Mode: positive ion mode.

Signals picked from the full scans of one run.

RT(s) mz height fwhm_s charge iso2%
88 563.647 1.2e4 4 2 -
88 369.010 9.2e3 7 - -
88 291.374 8.8e3 6 - -
88 368.049 7.7e3 7 - -
88 490.559 4.4e3 6 1 -
88 269.086 2.6e4 7 - -
88 193.000 2.3e4 7 1 -
88 559.697 1.1e4 4 - -
88 357.032 9.6e3 5 - -
88 414.111 8.9e3 5 2 -
88 598.119 7.3e3 4 2 -
88 174.991 6.7e3 6 - -
88 556.144 3.6e4 4 2 -
88 559.580 2.7e4 5 1 -
88 412.074 1.7e4 8 - -
88 156.018 1.5e4 5 - -
88 673.082 1.5e4 5 1 14
88 205.018 1.5e4 7 1 16
88 356.079 1.3e4 3 2 -
88 311.027 1.3e4 4 1 -
88 388.039 1.1e4 8 - -
88 709.157 9.8e3 4 2 -
88 464.077 9.8e3 5 2 -
88 137.886 7.0e3 3 - -
88 843.196 6.3e3 4 1 -
88 606.613 6.0e3 4 2 -
88 624.107 5.7e3 3 2 -
88 120.016 5.6e3 6 - -
89 222.037 2.6e4 6 2 -
89 154.018 1.6e4 7 2 -
89 288.058 7.9e3 5 - -
89 490.058 7.4e3 6 - -
89 405.004 5.8e3 8 - -
89 605.142 5.3e3 5 1 -
89 624.100 5.3e3 5 2 -
89 413.084 4.7e3 8 - -
89 337.060 1.5e4 7 1 -
89 370.028 1.5e4 8 - -
89 216.014 9.9e3 3 - -
89 355.068 5.8e3 7 - -
89 239.006 4.7e3 8 - -
89 396.098 5.6e3 7 1 22
90 429.066 1.2e4 9 - -
90 499.985 5.0e3 9 - -
91 140.998 2.5e4 2 - -
91 285.100 2.1e4 2 - -
91 445.183 1.9e4 3 - -
91 77.036 1.9e4 1 - -
91 163.025 1.6e4 4 - -
91 231.907 1.2e4 4 - -
91 100.110 1.1e4 1 - -
91 280.091 7.7e3 2 - -
91 601.081 5.9e3 2 - -
91 467.020 5.0e3 7 - -
91 101.947 4.9e3 2 - -
93 165.047 7.2e3 22 - -
95 130.967 1.5e4 22 - -
95 272.936 4.8e3 4 - -
97 236.073 2.6e4 4 - -
97 112.006 5.2e3 11 - -
97 139.987 5.2e3 10 - -
97 158.027 3.2e4 286 - -
98 128.950 1.8e4 268 - -
98 215.092 7.9e3 69 - -
98 255.941 8.2e3 10 - -
98 110.008 3.2e4 22 - -
98 158.961 8.6e3 6 - -
99 141.001 1.0e4 30 - -
99 126.994 4.7e3 3 - -
101 151.035 5.4e3 26 - -
101 290.945 1.1e4 11 - -
101 231.907 6.6e3 17 - -
101 184.002 5.2e3 13 - -
102 290.087 6.1e3 6 - -
103 236.073 2.6e4 8 - -
103 177.952 1.0e4 5 - -
103 220.026 7.7e3 3 - -
103 232.927 6.7e3 2 - -
103 236.070 2.7e4 7 - -
103 128.017 2.6e4 53 - -
103 255.942 8.6e3 5 - -
103 187.056 6.7e3 21 - -
103 195.963 5.8e3 20 - -
103 218.974 4.8e3 20 - -
104 118.122 1.2e4 22 - -
104 159.967 1.1e4 76 - -
104 257.975 8.0e3 19 - -
104 130.016 4.5e3 8 - -
104 273.954 1.6e4 22 - -
104 218.151 1.0e4 22 - -
104 203.034 1.0e4 22 - -
104 79.017 9.2e3 51 - -
105 160.987 1.7e4 23 - -
105 220.023 8.3e3 8 - -
105 232.930 6.2e3 2 - -
105 334.027 1.2e4 4 2 -
106 112.050 1.4e4 3 - -
106 629.098 5.7e3 3 1 -
106 145.001 4.6e3 11 - -
106 159.027 1.2e4 5 - -
